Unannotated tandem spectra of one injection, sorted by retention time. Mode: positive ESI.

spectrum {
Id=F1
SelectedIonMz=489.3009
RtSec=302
Peak m/z;Rel. Int.
251.160;189
262.107;186
281.185;210
351.188;260
353.232;284
380.841;234
402.145;225
413.270;207
414.277;198
417.216;195
470.285;380
471.297;183
487.282;207
489.302;1000
}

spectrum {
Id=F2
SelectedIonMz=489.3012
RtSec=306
Peak m/z;Rel. Int.
163.145;99
173.101;82
230.043;84
312.108;88
315.135;69
328.147;69
376.146;75
413.270;344
414.270;114
453.432;80
456.281;73
470.287;279
471.283;82
489.301;1000
}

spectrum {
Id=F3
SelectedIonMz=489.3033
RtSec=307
Peak m/z;Rel. Int.
87.058;197
91.052;168
119.068;142
262.977;163
318.834;158
324.778;163
413.264;142
424.250;163
426.345;173
431.280;152
470.293;242
470.321;165
471.298;218
489.300;1000
}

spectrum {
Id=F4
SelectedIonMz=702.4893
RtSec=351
Peak m/z;Rel. Int.
184.074;96
206.014;134
219.203;93
250.039;93
271.196;93
286.270;90
288.289;1000
289.292;294
340.248;92
391.238;87
437.192;182
445.287;89
489.219;102
588.310;89
}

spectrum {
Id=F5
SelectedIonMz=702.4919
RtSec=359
Peak m/z;Rel. Int.
129.934;57
184.072;110
229.110;52
256.760;54
262.104;47
288.290;1000
289.291;235
290.289;108
301.130;49
304.159;51
304.284;84
310.127;57
437.186;76
519.143;49
}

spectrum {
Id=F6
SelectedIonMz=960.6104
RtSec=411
Peak m/z;Rel. Int.
216.059;57
339.289;1000
340.290;226
369.277;42
462.298;52
480.307;481
481.312;167
481.374;58
482.318;63
482.366;45
502.282;43
522.348;62
545.336;99
672.417;40
}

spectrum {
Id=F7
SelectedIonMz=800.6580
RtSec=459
Peak m/z;Rel. Int.
184.073;1000
185.081;50
185.127;49
264.272;100
265.273;98
282.276;68
323.297;47
464.475;49
591.587;58
603.592;128
604.598;143
606.603;57
620.592;139
784.661;66
}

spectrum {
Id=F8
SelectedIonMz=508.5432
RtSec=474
Peak m/z;Rel. Int.
85.099;241
140.067;180
184.225;116
215.143;121
229.140;119
237.149;165
265.160;116
284.296;148
285.290;129
285.313;116
339.278;119
369.380;114
433.147;122
508.547;1000
}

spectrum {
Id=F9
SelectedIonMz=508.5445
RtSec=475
Peak m/z;Rel. Int.
111.083;120
140.069;137
141.094;127
143.080;130
157.099;131
193.156;122
200.105;124
241.220;118
266.145;122
344.219;125
370.343;173
442.447;145
463.280;141
508.542;1000
}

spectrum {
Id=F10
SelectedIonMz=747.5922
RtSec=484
Peak m/z;Rel. Int.
91.067;92
138.054;165
179.786;101
184.073;1000
185.077;153
206.142;95
264.269;141
371.216;92
407.283;98
466.537;121
605.551;930
606.552;252
607.551;90
730.603;89
}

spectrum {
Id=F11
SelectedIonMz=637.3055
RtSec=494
Peak m/z;Rel. Int.
127.038;139
182.129;131
184.071;251
189.119;139
336.171;133
337.025;412
351.243;133
361.254;143
393.088;171
525.179;320
581.241;1000
582.188;133
582.246;239
637.304;292
}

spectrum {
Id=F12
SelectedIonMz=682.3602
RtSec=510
Peak m/z;Rel. Int.
184.077;204
305.244;186
348.257;150
350.265;190
351.250;795
352.254;234
353.266;998
355.285;146
402.048;158
467.176;142
637.299;218
638.302;259
679.414;1000
680.423;523
}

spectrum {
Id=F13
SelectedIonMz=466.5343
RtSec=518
Peak m/z;Rel. Int.
82.068;105
123.115;106
133.082;90
133.102;151
135.082;90
170.994;90
184.071;120
214.243;94
286.316;90
295.329;105
315.270;103
327.309;90
434.340;126
466.534;1000
}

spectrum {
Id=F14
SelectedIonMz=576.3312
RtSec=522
Peak m/z;Rel. Int.
119.084;1000
120.087;201
125.023;114
133.091;126
135.080;122
184.117;114
200.110;131
263.128;248
273.219;149
309.129;122
336.218;161
397.205;175
403.281;135
532.282;164
}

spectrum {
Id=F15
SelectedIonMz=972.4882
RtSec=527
Peak m/z;Rel. Int.
239.165;174
333.240;180
335.216;1000
337.169;180
337.273;172
349.201;180
443.288;212
466.327;186
638.311;334
659.286;613
660.290;311
712.869;172
725.555;174
970.721;180
}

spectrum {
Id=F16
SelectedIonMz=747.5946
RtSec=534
Peak m/z;Rel. Int.
166.096;53
177.110;43
184.073;1000
185.076;102
225.185;49
267.269;67
509.550;51
578.532;43
603.526;64
604.524;56
605.549;257
606.549;122
607.551;59
632.638;44
}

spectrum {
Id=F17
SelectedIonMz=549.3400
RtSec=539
Peak m/z;Rel. Int.
107.056;217
140.069;211
192.072;203
216.143;231
219.176;267
225.071;250
265.077;206
276.157;331
377.194;517
437.210;239
489.320;297
490.325;219
508.548;389
549.342;1000
}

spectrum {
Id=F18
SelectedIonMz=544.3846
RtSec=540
Peak m/z;Rel. Int.
132.104;98
133.064;131
151.078;130
161.058;140
179.070;193
197.083;165
207.064;634
207.099;199
225.075;1000
226.077;244
227.080;133
243.083;190
298.349;115
434.410;100
}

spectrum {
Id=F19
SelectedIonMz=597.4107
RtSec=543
Peak m/z;Rel. Int.
201.124;115
219.137;114
219.173;181
220.178;142
228.140;374
246.148;479
254.104;156
256.132;127
274.146;216
275.145;219
286.313;135
292.154;1000
293.159;185
595.548;138
}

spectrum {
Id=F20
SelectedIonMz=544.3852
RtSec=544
Peak m/z;Rel. Int.
93.075;133
97.103;128
133.067;116
134.063;136
161.062;296
169.030;116
179.072;199
180.852;136
189.056;116
197.077;175
207.065;388
225.075;1000
243.092;160
264.129;160
}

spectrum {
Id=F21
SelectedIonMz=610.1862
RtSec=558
Peak m/z;Rel. Int.
124.085;160
239.099;186
267.182;138
286.310;213
300.059;173
301.055;138
344.988;146
355.068;1000
356.074;277
357.065;153
390.033;142
415.039;164
510.570;135
562.546;148
}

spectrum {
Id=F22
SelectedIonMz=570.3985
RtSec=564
Peak m/z;Rel. Int.
131.083;137
177.052;140
177.088;146
179.079;150
205.086;248
210.082;133
251.093;1000
252.095;367
269.103;344
284.302;148
483.299;138
531.338;142
550.544;240
568.581;165
}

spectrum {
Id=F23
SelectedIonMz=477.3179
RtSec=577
Peak m/z;Rel. Int.
95.084;383
105.852;333
111.041;388
148.088;318
153.054;657
184.068;299
189.094;358
197.144;333
207.093;299
234.150;313
284.287;333
365.195;542
379.322;323
477.321;1000
}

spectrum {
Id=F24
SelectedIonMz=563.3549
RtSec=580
Peak m/z;Rel. Int.
179.069;277
180.070;213
197.078;547
198.081;281
279.078;209
388.246;520
391.210;352
425.390;249
449.265;265
451.230;377
503.331;405
560.389;445
561.401;484
563.347;1000
}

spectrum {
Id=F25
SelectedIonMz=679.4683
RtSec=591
Peak m/z;Rel. Int.
149.047;344
167.060;169
223.085;383
243.214;172
271.251;265
279.158;364
286.357;259
335.227;509
453.194;218
509.267;1000
565.335;449
566.339;202
621.412;532
643.393;364
}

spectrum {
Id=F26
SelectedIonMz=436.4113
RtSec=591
Peak m/z;Rel. Int.
81.088;149
99.091;99
107.099;115
111.094;98
121.046;219
136.131;114
149.047;1000
150.052;124
177.130;98
179.072;99
229.140;135
369.813;98
405.984;146
419.457;131
}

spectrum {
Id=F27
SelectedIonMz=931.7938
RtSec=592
Peak m/z;Rel. Int.
184.105;195
264.312;182
268.047;200
313.327;206
339.338;204
406.157;162
477.393;1000
478.398;357
522.680;217
538.668;233
560.477;355
561.488;279
622.415;228
627.639;206
}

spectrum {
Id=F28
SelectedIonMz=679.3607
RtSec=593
Peak m/z;Rel. Int.
215.141;203
271.204;223
279.113;316
286.306;176
335.175;424
338.340;345
453.119;295
509.183;1000
510.187;249
565.244;525
566.248;179
621.306;719
622.313;206
643.290;282
}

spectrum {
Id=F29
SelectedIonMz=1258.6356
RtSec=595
Peak m/z;Rel. Int.
390.277;148
621.308;1000
622.312;367
622.421;214
623.304;268
624.319;193
632.556;136
638.326;325
644.287;205
760.581;167
789.553;158
804.683;172
864.682;136
879.616;141
}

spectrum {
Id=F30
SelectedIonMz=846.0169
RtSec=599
Peak m/z;Rel. Int.
47.066;70
184.103;1000
185.109;76
239.201;71
367.201;81
391.346;174
393.357;64
435.431;78
477.397;156
478.396;62
512.673;64
522.680;124
577.638;69
843.822;66
}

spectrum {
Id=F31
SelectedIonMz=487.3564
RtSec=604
Peak m/z;Rel. Int.
93.067;143
109.063;156
121.063;141
153.056;243
195.060;172
217.141;161
219.202;141
262.107;210
288.282;143
358.239;143
374.230;1000
375.233;328
485.539;165
487.356;650
}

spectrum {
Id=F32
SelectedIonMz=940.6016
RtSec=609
Peak m/z;Rel. Int.
339.289;131
416.183;194
471.229;141
522.595;160
528.305;235
639.311;152
641.444;124
693.374;126
694.372;271
695.365;221
751.446;186
760.584;206
937.537;160
940.603;1000
}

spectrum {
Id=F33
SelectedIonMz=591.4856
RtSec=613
Peak m/z;Rel. Int.
124.107;150
195.098;197
211.092;153
211.179;99
212.103;107
213.109;657
270.199;102
370.210;91
419.311;291
479.339;239
482.353;116
533.473;117
588.637;106
591.486;1000
}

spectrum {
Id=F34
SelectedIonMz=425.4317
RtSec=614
Peak m/z;Rel. Int.
95.102;116
97.113;116
111.135;142
115.091;129
123.138;192
131.102;140
153.148;138
175.121;129
203.218;144
245.185;131
293.291;119
324.395;121
391.421;209
425.432;1000
}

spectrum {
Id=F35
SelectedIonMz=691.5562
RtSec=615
Peak m/z;Rel. Int.
184.105;179
206.128;183
233.126;220
243.058;173
251.133;494
269.145;453
325.215;207
328.226;187
549.579;236
551.573;169
631.520;264
632.560;305
688.585;266
691.555;1000
}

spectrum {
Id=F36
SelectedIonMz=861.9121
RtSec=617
Peak m/z;Rel. Int.
184.150;346
415.350;598
416.352;228
471.438;1000
472.441;507
522.816;270
523.819;303
527.518;912
563.461;325
581.483;373
582.482;204
619.544;224
731.719;272
858.890;237
}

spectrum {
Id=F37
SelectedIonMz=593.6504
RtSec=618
Peak m/z;Rel. Int.
139.153;178
178.135;162
211.144;236
229.168;200
421.435;209
479.459;239
480.463;227
482.484;173
531.594;200
534.605;164
590.800;180
591.636;1000
591.829;162
593.653;959
}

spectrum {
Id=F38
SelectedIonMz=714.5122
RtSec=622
Peak m/z;Rel. Int.
121.100;152
164.007;213
184.073;318
235.091;134
251.092;175
307.078;348
313.268;162
325.089;205
325.166;312
381.146;160
575.502;558
576.504;473
577.515;1000
610.465;184
}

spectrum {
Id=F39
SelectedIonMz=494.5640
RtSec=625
Peak m/z;Rel. Int.
98.984;78
114.089;78
135.119;73
155.010;147
184.077;76
192.179;76
244.261;125
268.304;99
270.322;95
282.316;94
324.359;107
478.526;83
479.477;78
494.566;1000
}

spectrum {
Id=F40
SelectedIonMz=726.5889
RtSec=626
Peak m/z;Rel. Int.
181.049;413
184.073;155
209.079;148
235.058;143
253.070;1000
254.076;210
279.083;148
306.282;135
309.133;374
327.140;243
328.144;123
351.147;148
454.517;129
724.768;124
}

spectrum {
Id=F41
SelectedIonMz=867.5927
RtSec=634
Peak m/z;Rel. Int.
101.069;398
184.074;398
344.178;213
372.180;196
390.194;1000
432.202;260
446.250;198
447.255;198
450.217;347
465.283;226
482.527;189
577.386;270
604.541;221
791.577;506
}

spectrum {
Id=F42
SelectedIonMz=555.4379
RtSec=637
Peak m/z;Rel. Int.
101.068;251
121.100;253
181.047;202
240.273;152
243.131;155
252.271;332
254.284;233
264.270;1000
265.272;318
269.304;141
278.284;231
280.299;177
282.283;251
534.544;186
}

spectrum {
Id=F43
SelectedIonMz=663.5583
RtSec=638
Peak m/z;Rel. Int.
166.124;186
252.307;604
264.311;1000
282.325;282
384.441;184
439.273;236
495.341;883
551.414;699
552.415;273
607.485;541
608.488;190
661.537;198
661.737;207
663.552;184
}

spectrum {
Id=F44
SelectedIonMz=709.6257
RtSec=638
Peak m/z;Rel. Int.
184.102;274
279.129;245
293.192;125
297.140;142
495.342;490
496.349;150
551.411;761
552.417;165
607.482;1000
608.487;268
663.557;866
664.558;236
665.563;204
705.623;138
}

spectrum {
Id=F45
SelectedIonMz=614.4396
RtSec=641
Peak m/z;Rel. Int.
150.070;79
165.089;68
181.052;187
194.088;89
199.057;70
236.178;75
281.096;96
341.306;108
390.188;106
492.547;75
502.316;420
503.319;147
506.349;69
614.438;1000
}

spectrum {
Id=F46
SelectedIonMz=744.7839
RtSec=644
Peak m/z;Rel. Int.
111.150;108
118.122;92
184.129;443
253.145;89
263.316;75
482.469;69
601.709;81
602.698;73
603.718;1000
604.727;382
605.734;232
686.652;70
697.736;77
742.745;75
}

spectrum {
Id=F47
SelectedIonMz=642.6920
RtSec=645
Peak m/z;Rel. Int.
163.124;328
167.123;113
181.105;560
182.109;138
191.125;127
207.130;168
209.144;365
210.153;141
235.131;341
236.136;120
253.149;1000
254.152;245
255.155;141
307.281;121
}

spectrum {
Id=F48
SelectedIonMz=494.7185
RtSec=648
Peak m/z;Rel. Int.
123.157;28
125.095;22
161.186;25
184.136;25
184.182;25
264.217;24
315.050;23
321.398;21
405.452;40
406.449;41
433.453;71
434.460;58
478.688;32
494.719;1000
}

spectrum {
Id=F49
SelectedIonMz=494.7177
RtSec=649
Peak m/z;Rel. Int.
118.098;28
137.176;31
181.097;36
253.913;34
335.321;27
405.449;50
406.242;27
433.452;76
452.474;55
478.677;36
478.797;30
479.683;41
492.682;32
494.718;1000
}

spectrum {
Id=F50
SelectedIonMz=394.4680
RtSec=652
Peak m/z;Rel. Int.
95.114;54
118.115;47
124.129;46
134.137;575
135.140;86
165.211;46
184.136;58
205.218;41
238.185;42
253.257;52
322.351;85
323.357;153
324.357;59
394.467;1000
}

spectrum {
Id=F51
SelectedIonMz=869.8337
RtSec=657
Peak m/z;Rel. Int.
124.126;76
150.111;146
165.164;117
184.131;72
204.211;47
206.188;67
207.187;1000
208.172;302
209.170;158
212.186;63
610.645;46
685.646;152
686.638;68
687.647;45
}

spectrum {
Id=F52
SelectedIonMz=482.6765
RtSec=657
Peak m/z;Rel. Int.
49.991;23
85.110;22
97.129;31
111.153;25
129.170;26
138.161;20
183.179;23
451.773;20
464.657;129
465.662;57
466.671;19
468.403;22
480.694;250
482.677;1000
}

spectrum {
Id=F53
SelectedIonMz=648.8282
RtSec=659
Peak m/z;Rel. Int.
82.088;345
83.109;422
149.070;364
207.166;281
209.179;277
262.329;364
280.345;306
288.280;277
300.347;315
470.313;286
519.660;301
617.799;281
646.727;471
646.821;1000
}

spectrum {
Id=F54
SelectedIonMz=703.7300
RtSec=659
Peak m/z;Rel. Int.
184.128;585
254.150;190
325.372;188
495.420;699
551.496;1000
591.558;303
605.735;155
607.579;855
608.578;144
663.601;146
663.657;395
701.629;394
701.724;220
703.724;977
}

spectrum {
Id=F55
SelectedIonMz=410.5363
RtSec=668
Peak m/z;Rel. Int.
72.095;552
137.152;542
155.132;677
172.142;1000
174.119;531
184.106;531
201.193;625
211.152;698
224.134;562
249.131;531
280.348;656
335.377;635
383.195;594
390.448;594
}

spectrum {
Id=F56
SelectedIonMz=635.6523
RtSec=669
Peak m/z;Rel. Int.
95.076;99
123.152;103
181.137;94
187.148;90
196.131;88
391.300;94
409.315;123
521.471;303
523.492;298
524.481;127
632.814;142
633.642;537
633.819;154
635.652;1000
}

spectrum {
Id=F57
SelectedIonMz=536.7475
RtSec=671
Peak m/z;Rel. Int.
95.112;56
118.123;51
128.127;53
143.125;51
170.142;51
199.233;52
210.250;60
263.328;51
317.194;50
441.543;50
492.708;100
521.749;72
534.726;97
536.748;1000
}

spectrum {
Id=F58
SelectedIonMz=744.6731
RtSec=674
Peak m/z;Rel. Int.
109.118;86
123.142;89
184.102;341
221.076;183
341.361;126
602.626;86
603.545;88
603.632;1000
604.635;461
605.646;224
633.546;101
666.639;119
688.638;96
688.731;110
}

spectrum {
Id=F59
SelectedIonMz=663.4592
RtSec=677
Peak m/z;Rel. Int.
93.069;114
124.087;89
247.249;87
252.268;225
264.267;1000
265.269;252
282.278;274
495.258;154
521.454;120
551.325;143
618.618;239
630.614;210
648.624;118
660.638;167
}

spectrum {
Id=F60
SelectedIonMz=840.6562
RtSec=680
Peak m/z;Rel. Int.
184.073;1000
185.076;213
235.098;249
259.094;217
279.086;551
297.099;340
336.139;211
339.102;177
409.226;270
522.601;319
579.547;169
780.586;257
783.572;158
840.665;219
}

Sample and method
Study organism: Pseudomonas aeruginosa group
MS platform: maXis
Material: sputum culture in artificial CF medium
Setting: pH 6
Dataset: WinCF pH Experiments
